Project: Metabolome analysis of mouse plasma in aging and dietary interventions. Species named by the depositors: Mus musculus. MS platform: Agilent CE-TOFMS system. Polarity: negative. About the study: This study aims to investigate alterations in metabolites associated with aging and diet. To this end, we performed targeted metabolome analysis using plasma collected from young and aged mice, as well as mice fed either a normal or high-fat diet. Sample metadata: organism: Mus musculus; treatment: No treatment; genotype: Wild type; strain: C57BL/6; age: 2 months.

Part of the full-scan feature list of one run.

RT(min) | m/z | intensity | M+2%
0.12 | 60.963 | 2.6e3 | -
0.13 | 58.533 | 2.8e3 | -
0.15 | 92.291 | 3.2e3 | -
0.15 | 61.819 | 1.4e3 | -
0.17 | 91.004 | 6.8e3 | -
0.17 | 120.842 | 2.7e3 | -
0.17 | 118.717 | 1.7e3 | -
0.17 | 61.892 | 1.4e3 | -
0.18 | 59.891 | 8.1e3 | -
0.19 | 58.686 | 4.1e3 | -
0.20 | 60.166 | 7.1e3 | -
0.20 | 61.235 | 2.2e3 | -
0.21 | 121.406 | 1.9e3 | -
0.21 | 61.636 | 1.6e3 | -
0.22 | 92.313 | 3.1e3 | -
0.22 | 118.400 | 2.0e3 | -
0.23 | 60.595 | 3.5e3 | -
0.23 | 61.363 | 1.9e3 | -
0.23 | 92.525 | 1.8e3 | -
0.23 | 61.472 | 1.8e3 | -
0.23 | 121.444 | 1.8e3 | -
0.25 | 58.484 | 2.0e3 | -
0.25 | 118.907 | 1.6e3 | -
0.26 | 121.316 | 2.0e3 | -
0.27 | 60.346 | 4.9e3 | -
0.28 | 118.933 | 1.8e3 | -
0.28 | 121.560 | 1.7e3 | -
0.28 | 121.662 | 1.5e3 | -
0.31 | 60.468 | 4.1e3 | -
0.32 | 120.172 | 7.4e3 | -
0.32 | 120.497 | 3.9e3 | -
0.32 | 121.175 | 2.4e3 | -
0.33 | 60.184 | 6.7e3 | -
0.33 | 60.224 | 6.0e3 | -
0.33 | 58.651 | 3.9e3 | -
0.33 | 92.559 | 1.9e3 | -
0.36 | 60.251 | 5.7e3 | -
0.36 | 124.036 | 3.5e3 | -
0.37 | 120.907 | 2.5e3 | -
0.40 | 61.089 | 3.0e3 | -
0.40 | 106.025 | 2.3e3 | -
0.42 | 61.285 | 2.2e3 | -
0.42 | 61.509 | 1.7e3 | -
0.43 | 682.026 | 1.5e3 | -
0.45 | 118.926 | 1.8e3 | -
0.45 | 118.514 | 1.8e3 | -
0.46 | 121.457 | 1.7e3 | -
0.47 | 120.312 | 5.2e3 | -
0.47 | 92.219 | 4.3e3 | -
0.48 | 120.894 | 2.5e3 | -
0.48 | 61.340 | 2.1e3 | -
0.48 | 121.547 | 1.7e3 | -
0.49 | 58.758 | 4.0e3 | -
0.49 | 62.080 | 1.3e3 | -
0.50 | 61.636 | 1.5e3 | -
0.52 | 120.172 | 7.3e3 | -
0.52 | 118.818 | 1.5e3 | -
0.54 | 118.742 | 1.6e3 | -
0.55 | 60.166 | 6.8e3 | -
0.55 | 58.700 | 4.0e3 | -
0.55 | 124.036 | 3.6e3 | -
0.55 | 120.728 | 2.9e3 | -
0.55 | 66.001 | 1.4e3 | -
0.56 | 58.829 | 4.0e3 | -
0.56 | 122.041 | 2.9e3 | -
0.57 | 61.417 | 2.0e3 | -
0.57 | 77.023 | 1.8e3 | -
0.57 | 118.780 | 1.7e3 | -
0.57 | 62.066 | 1.4e3 | -
0.59 | 60.261 | 5.7e3 | -
0.59 | 62.027 | 2.6e3 | -
0.60 | 60.672 | 3.0e3 | -
0.60 | 60.953 | 2.6e3 | -
0.60 | 121.791 | 1.4e3 | -
0.61 | 121.913 | 1.4e3 | -
0.62 | 124.039 | 3.8e3 | -
0.62 | 121.329 | 2.1e3 | -
0.64 | 120.664 | 3.4e3 | -
0.66 | 106.021 | 2.1e3 | -
0.66 | 61.290 | 2.1e3 | -
0.68 | 60.595 | 3.4e3 | -
0.68 | 123.993 | 2.5e3 | -
0.68 | 89.024 | 1.3e3 | -
0.69 | 118.780 | 1.6e3 | -
0.70 | 61.737 | 1.4e3 | -
0.71 | 120.727 | 2.9e3 | -
0.72 | 118.964 | 1.6e3 | -
0.74 | 92.313 | 3.4e3 | -
0.74 | 118.135 | 1.8e3 | -
0.74 | 118.584 | 1.8e3 | -
0.74 | 682.023 | 1.4e3 | -
0.74 | 121.907 | 1.4e3 | -
0.75 | 118.267 | 2.0e3 | -
0.75 | 61.381 | 1.8e3 | -
0.77 | 121.188 | 2.4e3 | -
0.78 | 60.717 | 3.0e3 | -
0.78 | 194.988 | 2.7e3 | -
0.79 | 124.039 | 3.8e3 | -
0.79 | 118.894 | 1.5e3 | -
0.80 | 118.958 | 1.6e3 | -
